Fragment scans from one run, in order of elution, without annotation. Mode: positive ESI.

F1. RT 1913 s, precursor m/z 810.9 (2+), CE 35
308.3 4
665.9 10
666.6 12
680.1 67
681.0 17
722.7 22
723.7 3
727.9 10
736.7 100
737.6 24
788.2 25
789.1 4
793.3 5
794.2 6
994.5 5
1065.5 6
1066.5 4
1164.6 22
1165.6 12
1166.6 5
1221.6 9
1222.7 7

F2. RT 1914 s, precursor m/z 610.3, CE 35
174.2 4
195.1 14
224.1 2
236.2 7
365.2 11
366.2 5
368.2 10
369.3 2
380.2 2
395.3 2
397.2 85
398.2 23
399.3 3
436.2 11
437.2 3
448.3 100
449.3 19
450.4 4
577.4 23
578.4 8
592.3 4

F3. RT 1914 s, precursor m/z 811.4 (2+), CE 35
666.1 24
667.0 6
680.1 86
681.2 16
722.7 23
723.5 5
728.1 11
736.5 100
737.1 73
738.1 10
788.2 26
793.2 13
794.1 7
994.5 7
995.6 4
1065.5 12
1066.5 9
1164.6 24
1165.6 17
1166.6 7
1221.6 12
1222.6 7

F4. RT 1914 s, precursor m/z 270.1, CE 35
107.1 10
118.1 4
135.9 5
137.1 3
163.2 3
213.2 29
214.3 4
237.1 38
238.1 6
239.0 4
241.2 4
253.1 7
254.1 100
255.2 13

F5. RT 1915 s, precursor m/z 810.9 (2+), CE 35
308.2 6
456.3 4
666.2 32
667.0 6
679.9 64
680.6 60
722.7 29
723.6 8
727.7 10
736.4 90
737.2 100
788.2 30
792.8 5
793.7 17
994.5 7
1065.5 14
1066.5 11
1164.6 35
1165.6 17
1166.6 5
1221.6 17
1222.6 9

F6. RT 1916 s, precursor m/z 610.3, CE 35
174.1 3
195.2 15
236.2 6
365.3 14
366.2 7
368.3 10
369.3 3
395.3 3
396.4 6
397.3 100
398.2 25
399.3 4
434.2 4
436.2 15
437.3 3
448.2 99
449.3 25
450.4 4
577.4 22
578.3 9
591.4 3
592.3 3

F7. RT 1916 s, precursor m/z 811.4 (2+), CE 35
666.1 25
667.1 6
680.1 92
681.0 11
681.7 5
722.7 21
723.6 7
727.7 7
736.4 100
737.1 89
738.0 7
788.1 29
789.1 8
793.2 7
994.4 7
1065.5 12
1066.6 7
1164.6 27
1165.6 22
1166.7 7
1221.6 13
1222.6 7

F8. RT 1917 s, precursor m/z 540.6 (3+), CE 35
491.4 12
498.0 4
509.5 6
510.1 5
525.7 5
583.0 2
679.9 3
680.5 3
736.7 100
737.6 12

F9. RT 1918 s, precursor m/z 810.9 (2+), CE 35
308.2 4
439.3 2
666.2 18
679.8 33
680.5 36
681.5 5
722.7 15
727.8 5
736.6 100
737.6 18
788.1 19
789.1 4
793.1 5
793.9 3
994.5 4
1065.6 11
1066.5 6
1164.6 20
1165.6 12
1166.7 4
1221.6 8
1222.7 8

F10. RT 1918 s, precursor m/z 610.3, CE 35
174.1 3
195.1 14
224.2 3
236.2 6
365.3 13
366.2 4
368.2 12
369.3 3
381.3 2
395.3 3
397.3 100
398.3 25
399.4 4
434.3 3
436.3 12
437.2 3
448.3 100
449.3 24
450.3 4
577.4 25
578.4 8
592.3 4

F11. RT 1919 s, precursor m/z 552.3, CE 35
184.2 29
210.2 3
324.3 25
325.4 4
380.7 2
434.4 43
438.4 2
452.2 3
498.5 4
500.5 6
516.3 30
517.4 2
518.4 39
534.3 100
535.4 6

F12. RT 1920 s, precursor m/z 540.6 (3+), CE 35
482.3 3
491.5 17
498.0 4
509.8 11
510.5 3
525.9 4
583.0 3
680.2 6
736.6 100
737.6 18

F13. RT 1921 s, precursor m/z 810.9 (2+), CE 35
308.3 3
666.1 17
680.1 54
681.1 10
722.4 9
723.1 10
727.6 6
728.6 4
736.7 100
737.7 20
788.2 15
789.1 5
793.0 6
793.8 6
994.5 5
1065.6 8
1066.5 6
1164.7 18
1165.6 11
1166.6 4
1221.6 8
1222.6 5

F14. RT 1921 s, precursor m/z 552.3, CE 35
184.2 35
324.3 20
325.3 3
434.4 49
438.2 5
495.0 3
498.4 3
500.5 3
516.4 31
518.3 53
519.3 3
534.4 100
535.4 7
541.4 3

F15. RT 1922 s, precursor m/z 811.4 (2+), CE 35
439.3 3
665.9 8
666.6 11
680.1 57
681.1 10
722.6 13
723.7 3
727.7 4
736.6 100
737.6 21
788.2 16
793.3 7
794.1 4
994.4 4
1065.5 7
1066.5 6
1164.6 22
1165.6 12
1166.7 4
1221.6 8
1222.7 6
1223.7 3

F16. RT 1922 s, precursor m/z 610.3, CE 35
192.1 4
195.2 18
196.2 3
236.3 8
348.3 4
365.3 14
366.4 3
368.3 11
395.2 5
396.3 4
397.3 100
398.3 24
399.3 5
434.2 4
436.2 14
437.3 3
448.3 99
449.3 28
450.4 5
577.4 22
578.4 6
592.3 4

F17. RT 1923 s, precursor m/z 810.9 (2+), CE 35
308.4 3
665.9 11
666.7 9
680.1 63
681.2 13
722.6 14
727.7 4
736.6 100
737.6 19
788.1 18
789.1 5
793.2 7
794.0 5
994.5 5
995.5 3
1065.5 7
1066.5 6
1164.5 17
1165.6 11
1166.5 4
1221.7 11
1222.6 9

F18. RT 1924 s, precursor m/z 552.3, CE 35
184.2 43
210.1 3
324.3 21
325.3 6
389.8 3
434.4 55
452.4 4
495.5 4
498.5 3
500.4 3
516.3 35
518.3 53
534.3 100
535.3 6
542.0 3

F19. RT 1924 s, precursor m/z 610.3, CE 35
174.3 3
195.1 14
236.1 8
336.3 3
365.4 14
366.3 5
368.2 11
369.3 3
397.3 91
398.3 22
399.3 4
413.4 3
434.3 3
436.2 13
437.4 3
448.3 100
449.3 25
450.3 4
577.4 21
578.4 11
591.4 3
592.3 3

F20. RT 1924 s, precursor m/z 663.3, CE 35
281.2 3
291.3 15
337.4 3
391.4 3
417.3 7
435.3 18
453.3 100
470.7 7
471.3 50
609.3 2
627.3 4
645.1 5

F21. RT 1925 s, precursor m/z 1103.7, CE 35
339.2 8
485.4 11
486.5 8
504.3 4
607.4 8
632.4 9
647.3 22
648.3 9
665.3 100
666.3 30
667.4 8
834.4 6
859.5 4
874.6 4
892.4 9
893.5 6
988.6 4
1043.5 32
1044.5 20
1045.6 12
1083.6 18
1084.7 18

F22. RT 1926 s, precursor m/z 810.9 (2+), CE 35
665.9 16
666.6 17
680.1 100
681.1 20
722.7 18
723.7 5
727.9 9
736.4 85
737.1 99
738.2 8
787.9 19
788.7 15
793.1 8
793.8 10
994.5 5
1065.5 15
1066.5 9
1164.6 27
1165.6 18
1166.6 5
1221.5 14
1222.6 14

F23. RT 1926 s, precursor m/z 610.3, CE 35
174.2 3
195.1 14
236.3 7
337.3 2
365.3 13
366.2 6
368.3 11
369.2 2
395.3 2
397.2 100
398.2 21
399.2 3
434.4 3
436.2 11
448.2 99
449.2 28
450.4 3
577.3 22
578.4 7
579.3 2
592.3 3

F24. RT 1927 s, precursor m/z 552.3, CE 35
184.2 40
185.2 4
210.2 3
228.3 3
324.3 40
325.4 13
376.3 3
413.9 8
434.3 44
438.4 5
457.1 6
485.6 5
494.9 8
496.1 3
498.5 4
516.5 23
518.4 31
529.9 4
534.4 100
535.3 6
536.4 4
542.2 5

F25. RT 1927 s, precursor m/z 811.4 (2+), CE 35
308.3 3
666.1 19
667.0 4
680.1 63
681.2 10
722.4 9
723.2 10
727.7 3
728.4 4
736.6 100
737.5 24
738.2 3
788.1 16
789.0 4
793.4 8
1065.5 8
1066.6 3
1164.6 21
1165.6 11
1166.6 5
1221.6 8
1222.6 4

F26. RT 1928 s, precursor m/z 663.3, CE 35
273.4 2
281.3 2
291.3 21
407.3 2
417.3 11
435.2 25
453.2 100
470.4 6
471.2 50
627.1 3
643.7 2
644.6 8
645.5 5

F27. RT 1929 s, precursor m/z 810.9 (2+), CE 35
308.2 3
538.3 3
666.2 19
679.8 29
680.6 35
722.7 14
723.5 4
728.2 4
736.6 100
737.6 16
788.2 13
789.0 3
793.3 5
794.1 4
994.5 5
1065.6 9
1066.6 4
1164.6 19
1165.6 12
1166.6 4
1221.6 9
1222.5 8

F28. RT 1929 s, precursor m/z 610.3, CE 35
174.2 3
192.2 2
195.1 15
236.1 7
348.4 3
365.3 13
366.3 7
368.2 11
380.3 2
395.4 3
397.2 100
398.3 25
399.3 4
413.2 3
434.4 3
436.1 13
437.2 3
448.3 97
449.2 20
450.3 4
577.3 21
578.4 10

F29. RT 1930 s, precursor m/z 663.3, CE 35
269.0 2
273.4 4
281.1 3
291.3 11
309.1 6
391.2 2
407.3 6
417.3 11
435.3 25
453.2 100
471.0 48
627.5 3
644.8 5
645.5 5

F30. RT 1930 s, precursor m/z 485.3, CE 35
257.1 5
291.3 3
313.3 100
372.3 2
396.2 4
449.4 25
466.6 10
467.3 35

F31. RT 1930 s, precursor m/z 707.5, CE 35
317.5 3
577.5 2
595.5 100
596.5 23

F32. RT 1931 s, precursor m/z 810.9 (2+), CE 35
308.3 5
666.1 16
667.0 5
679.9 35
680.6 33
681.8 4
722.6 18
723.6 7
727.6 5
736.6 100
737.6 20
787.9 8
788.6 11
793.2 5
994.5 6
1065.5 7
1066.6 4
1164.6 25
1165.7 9
1166.6 5
1221.7 9
1222.6 5

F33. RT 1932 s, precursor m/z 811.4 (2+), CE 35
666.1 27
666.9 6
679.9 58
680.6 53
681.4 6
722.8 28
727.8 5
736.4 100
737.1 99
738.0 10
788.2 31
789.0 5
793.2 14
794.0 7
994.7 8
1065.6 14
1066.5 8
1164.6 27
1165.6 17
1166.7 7
1221.6 9
1222.6 7

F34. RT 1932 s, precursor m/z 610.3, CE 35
195.2 14
236.2 7
336.4 3
365.2 11
366.2 4
368.2 12
369.4 3
395.6 6
396.5 8
397.2 91
398.3 29
399.3 5
413.5 3
434.2 3
436.2 15
437.3 2
448.3 100
449.3 23
450.2 5
577.4 22
578.4 7
592.4 3

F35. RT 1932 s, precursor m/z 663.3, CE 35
281.1 2
291.2 8
309.2 2
417.3 6
435.3 31
453.2 100
454.2 3
470.5 3
471.2 44
627.3 5
645.1 8

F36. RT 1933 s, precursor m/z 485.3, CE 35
183.2 4
210.2 2
230.4 3
241.2 2
313.4 100
327.3 3
335.2 3
339.4 4
359.1 4
364.3 6
379.0 4
404.4 4
427.9 3
435.2 5
449.3 47
453.1 3
455.4 4
467.0 69

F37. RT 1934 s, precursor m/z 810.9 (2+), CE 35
538.3 4
665.8 4
666.5 14
680.1 72
681.0 14
722.7 23
727.7 8
736.6 100
737.5 16
738.1 7
788.1 18
793.0 4
793.7 4
994.4 3
995.5 5
1065.6 11
1066.6 6
1164.5 25
1165.7 14
1221.7 9
1222.5 5
1223.6 3

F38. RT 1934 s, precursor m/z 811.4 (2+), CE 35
665.8 9
666.6 9
680.1 60
681.1 12
722.6 14
723.4 4
727.6 4
728.4 3
736.7 100
737.6 18
788.1 20
789.1 5
793.2 6
994.5 4
995.6 3
1065.5 7
1066.5 6
1164.6 18
1165.6 12
1166.6 4
1221.6 7
1222.6 5

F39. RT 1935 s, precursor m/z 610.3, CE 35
195.1 17
236.1 7
336.3 2
365.3 12
366.4 5
368.3 11
369.2 2
395.4 4
397.2 100
398.3 23
399.3 3
434.2 3
436.3 12
437.3 3
448.3 95
449.3 22
450.3 3
577.4 23
578.4 8
591.3 3
592.3 3
593.4 3

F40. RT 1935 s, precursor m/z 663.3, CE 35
273.2 2
281.3 2
291.2 10
309.3 2
391.5 2
417.4 12
435.3 14
453.3 100
471.1 55
627.2 3
645.2 11

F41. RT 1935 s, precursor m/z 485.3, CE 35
179.3 2
215.1 3
313.4 100
339.7 2
343.1 4
435.1 2
449.3 43
450.8 6
457.4 2
467.0 59

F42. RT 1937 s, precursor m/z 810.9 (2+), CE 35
666.2 17
667.1 4
679.8 34
680.6 30
681.6 5
722.7 18
727.7 5
736.7 100
737.5 14
738.1 4
788.1 15
789.0 4
793.1 7
794.0 4
994.5 5
1065.5 9
1066.5 6
1164.5 22
1165.5 11
1166.7 5
1221.6 9
1222.6 6

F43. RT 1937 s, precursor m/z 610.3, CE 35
174.2 3
195.1 20
196.2 3
224.2 3
236.1 9
365.2 14
366.3 6
368.3 11
380.3 3
395.2 4
397.3 98
398.4 25
399.3 3
434.3 3
436.2 15
448.2 100
449.2 27
450.3 5
577.3 25
578.3 8
591.5 3
592.4 4

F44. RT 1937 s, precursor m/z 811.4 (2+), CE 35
308.2 3
665.9 9
666.7 8
680.1 56
681.1 11
722.7 16
727.9 6
736.6 100
737.6 21
787.9 8
788.7 10
793.3 8
794.1 4
994.5 5
995.6 3
1065.4 6
1066.5 4
1164.6 18
1165.6 12
1166.6 3
1221.6 6
1222.6 6

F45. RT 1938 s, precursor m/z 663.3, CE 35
281.1 3
291.2 10
309.2 4
417.3 12
435.3 21
453.3 100
471.2 32
627.3 4
645.2 6

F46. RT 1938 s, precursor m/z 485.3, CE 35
190.3 3
235.0 2
313.4 100
339.1 3
355.2 4
372.3 3
430.8 4
437.0 3
443.0 3
448.6 5
449.4 24
467.2 36
472.4 2

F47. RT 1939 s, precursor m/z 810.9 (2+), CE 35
308.2 7
666.1 25
667.0 7
679.8 60
680.6 54
722.7 25
723.5 7
727.7 12
736.4 95
737.1 100
738.1 6
788.2 30
789.1 9
793.2 15
794.0 8
994.4 7
1065.4 14
1066.4 8
1164.6 36
1165.7 20
1221.7 15
1222.6 10

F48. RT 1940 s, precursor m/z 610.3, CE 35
195.2 14
236.2 5
237.2 2
242.2 2
348.2 4
365.2 15
366.2 4
368.3 8
395.2 3
397.2 87
398.3 25
399.3 3
434.3 3
436.2 16
437.2 3
448.3 100
449.3 20
450.2 3
577.3 25
578.4 10
579.4 4
592.4 4

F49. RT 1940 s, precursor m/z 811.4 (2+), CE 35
308.3 6
456.3 5
665.9 12
666.6 12
680.1 96
681.0 18
722.7 21
727.8 15
736.4 87
737.1 100
738.2 11
788.1 22
789.1 10
793.1 13
994.5 6
1065.5 14
1066.5 8
1164.6 30
1165.7 17
1166.7 7
1221.7 12
1222.6 12

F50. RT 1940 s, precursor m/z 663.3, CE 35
273.5 5
281.2 2
291.2 12
417.4 6
435.3 20
453.3 100
470.5 7
471.2 38
472.9 3
627.4 5
645.3 4

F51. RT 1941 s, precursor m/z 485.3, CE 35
159.2 3
241.1 4
249.3 3
251.2 4
259.3 2
265.4 3
275.6 2
313.4 100
324.0 5
342.5 10
354.1 3
372.4 7
423.4 3
431.6 2
449.4 27
453.3 2
465.4 4
467.1 71
468.2 3

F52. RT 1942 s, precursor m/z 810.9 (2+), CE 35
657.5 4
665.8 9
666.5 15
680.1 55
681.2 10
722.4 7
723.0 5
723.6 3
727.5 5
736.6 100
737.5 21
787.9 9
788.7 14
793.6 8
994.5 6
995.5 4
1065.5 9
1066.6 4
1164.6 22
1165.6 10
1221.6 7
1222.7 4

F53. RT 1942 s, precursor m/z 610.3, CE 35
174.2 2
195.1 14
236.1 7
365.3 10
366.3 4
368.3 9
369.4 3
395.6 4
397.2 100
398.3 24
399.4 3
434.2 2
436.2 13
437.2 2
448.2 92
449.4 24
450.3 4
577.3 23
578.3 6
579.4 2
591.3 3
592.4 4

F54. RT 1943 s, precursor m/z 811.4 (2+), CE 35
308.2 2
666.1 17
667.1 3
680.1 52
681.1 12
722.4 9
723.2 9
727.9 5
736.6 100
737.6 21
788.1 15
789.1 3
792.9 3
793.6 7
994.5 5
1065.5 8
1066.6 5
1164.6 17
1165.6 10
1166.6 4
1221.7 8
1222.6 4

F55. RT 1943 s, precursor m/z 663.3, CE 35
255.4 3
291.3 14
309.3 3
417.4 7
435.3 33
453.2 100
470.4 4
471.1 41
581.4 2
627.4 4
645.2 17

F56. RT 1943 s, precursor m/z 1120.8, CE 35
485.4 6
570.2 4
647.0 5
648.3 15
665.4 42
666.5 43
667.5 7
707.4 6
746.6 14
879.4 4
892.5 8
893.5 17
989.8 6
1043.6 12
1044.5 25
1045.5 19
1060.4 10
1084.8 31
1085.7 6
1093.9 4
1102.4 100
1103.3 21

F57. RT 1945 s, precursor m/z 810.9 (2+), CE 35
456.3 3
666.2 16
667.0 5
680.1 69
681.1 9
722.7 21
727.7 6
728.4 3
736.6 100
737.5 23
788.2 18
789.2 7
792.9 6
793.9 7
994.5 5
1065.5 8
1066.5 3
1164.6 21
1165.6 12
1166.6 3
1221.7 9
1222.7 5

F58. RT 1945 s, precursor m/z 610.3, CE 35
174.1 2
195.1 15
224.2 2
236.2 8
365.3 12
366.3 4
368.4 10
395.2 3
396.7 14
397.4 84
398.3 25
399.4 3
434.3 4
436.2 15
437.2 3
448.3 100
449.3 24
450.2 5
577.3 22
578.3 10
592.3 4
593.3 2

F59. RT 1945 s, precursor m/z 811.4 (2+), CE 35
308.3 4
666.2 13
679.9 36
680.7 29
681.6 4
722.7 17
723.5 5
727.6 6
736.7 100
737.6 18
788.2 18
789.1 3
793.2 11
794.2 5
994.5 6
1065.6 10
1066.6 3
1164.6 20
1165.6 10
1166.6 4
1221.6 8
1222.7 6

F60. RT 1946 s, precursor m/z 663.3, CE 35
223.3 2
253.1 2
273.3 3
281.2 5
291.3 17
292.3 2
299.4 3
309.2 5
417.4 6
435.4 20
452.7 7
453.3 100
471.1 48
583.0 2
627.1 4
644.2 2
645.3 20

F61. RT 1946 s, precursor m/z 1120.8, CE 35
486.6 3
571.4 6
605.0 3
648.4 11
665.3 25
666.4 50
801.9 5
810.2 7
892.5 12
893.6 14
957.6 4
1044.0 16
1044.6 25
1045.6 3
1084.4 22
1085.7 8
1087.4 5
1088.7 5
1093.7 7
1101.4 17
1102.4 100
1103.5 10

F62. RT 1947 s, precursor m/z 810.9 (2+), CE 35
666.2 15
667.1 4
679.9 38
680.6 29
722.7 13
723.6 4
727.6 6
736.7 100
737.5 21
788.0 10
788.7 12
793.1 8
794.0 3
994.5 3
995.6 3
1065.5 7
1066.6 4
1164.6 17
1165.6 9
1166.6 5
1221.7 10
1222.6 6

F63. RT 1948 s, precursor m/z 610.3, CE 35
174.1 3
195.2 15
196.2 3
236.1 7
348.3 3
365.3 12
366.4 5
368.3 13
369.3 4
397.2 100
398.3 23
399.5 3
436.2 14
437.3 5
448.2 96
449.3 21
450.4 4
577.3 24
578.3 5
579.4 2
592.3 3
593.3 3

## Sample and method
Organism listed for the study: Solanum melongena
MS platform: LTQ-FT (Thermo Fisher Scientific)
Sample: tissue: flesh of fruit; cultivar: Senryounigou; organism: Solanum melongena
Title: Comparison of metabolites among eggplant fruit tissues
